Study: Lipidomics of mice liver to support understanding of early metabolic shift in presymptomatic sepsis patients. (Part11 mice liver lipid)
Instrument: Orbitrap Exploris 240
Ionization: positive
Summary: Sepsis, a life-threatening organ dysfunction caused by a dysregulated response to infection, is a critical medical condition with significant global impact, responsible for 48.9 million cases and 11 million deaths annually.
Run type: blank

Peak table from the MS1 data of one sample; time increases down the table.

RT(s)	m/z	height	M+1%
1257	411.029	5.0e4	-
1257	258.279	4.8e4	-
1257	549.917	4.7e4	-
1258	410.856	9.6e4	-
1258	608.386	7.4e4	-
1258	614.818	7.3e4	-
1258	709.824	6.1e4	-
1258	573.440	5.8e4	-
1258	354.895	5.6e4	-
1258	466.374	5.4e4	-
1258	652.411	5.4e4	-
1258	259.916	5.2e4	-
1258	964.583	5.1e4	-
1258	497.424	4.8e4	-
1258	352.898	2.0e5	-
1258	488.873	1.9e5	-
1258	447.904	1.4e5	-
1258	515.892	1.2e5	-
1258	564.359	9.9e4	-
1258	312.363	8.2e4	-
1258	490.870	7.6e4	-
1258	557.348	7.4e4	-
1258	641.837	6.9e4	-
1258	937.571	6.6e4	-
1258	626.845	6.5e4	-
1258	521.829	5.6e4	-
1258	685.204	5.5e4	-
1258	653.408	5.1e4	-
1259	556.860	1.9e5	-
1259	332.331	1.6e5	30
1259	692.835	1.6e5	-
1259	624.847	1.5e5	-
1259	760.821	1.2e5	-
1259	828.809	9.8e4	-
1259	558.857	6.7e4	-
1259	601.374	6.6e4	-
1259	466.877	6.4e4	-
1259	682.806	6.1e4	-
1259	491.309	5.9e4	-
1259	477.302	5.6e4	83
1259	469.296	5.4e4	-
1260	261.131	1.1e5	-
1260	583.879	1.0e5	-
1260	284.331	9.0e4	-
1260	896.797	8.8e4	-
1260	670.840	7.9e4	-
1260	398.890	7.5e4	-
1260	651.866	7.1e4	-
1260	220.039	6.9e4	-
1260	694.833	6.8e4	-
1260	602.853	6.7e4	-
1260	787.839	6.4e4	-
1260	534.865	6.3e4	-
1260	262.916	5.7e4	-
1260	1039.633	5.7e4	-
1260	285.154	5.7e4	-
1260	286.310	5.4e4	-
1260	750.793	5.2e4	-
1260	942.790	5.0e4	-
1260	346.010	1.8e5	-
1260	340.932	1.6e5	-
1260	310.009	1.5e5	-
1260	281.905	1.1e5	-
1260	257.197	9.6e4	-
1260	422.882	8.4e4	-
1260	621.842	7.8e4	-
1260	481.872	7.3e4	-
1260	273.167	7.1e4	-
1260	431.932	6.7e4	-
1260	363.944	6.7e4	-
1260	964.782	6.1e4	-
1260	738.827	6.0e4	-
1260	893.791	5.2e4	-
1260	445.984	4.9e4	-
1260	1032.770	4.8e4	-
1260	689.829	4.8e4	-
1261	544.894	2.1e5	20
1261	446.888	2.1e5	-
1261	395.411	1.7e5	-
1261	279.179	1.5e5	-
1261	906.826	1.4e5	-
1261	748.856	1.4e5	-
1261	974.814	1.4e5	-
1261	650.850	1.2e5	-
1261	718.837	1.1e5	-
1261	786.825	1.0e5	-
1261	204.957	9.7e4	-
1261	349.018	9.6e4	-
1261	553.854	7.9e4	-
1261	952.817	7.1e4	-
1261	757.815	6.3e4	-
1261	1048.753	5.8e4	-
1261	974.749	5.6e4	-
1261	1030.766	5.5e4	-
1261	806.815	5.5e4	-
1261	719.853	5.5e4	-
1261	1020.808	5.5e4	-
1261	874.801	4.8e4	-
1262	304.895	2.1e5	-
1262	476.907	2.1e5	-
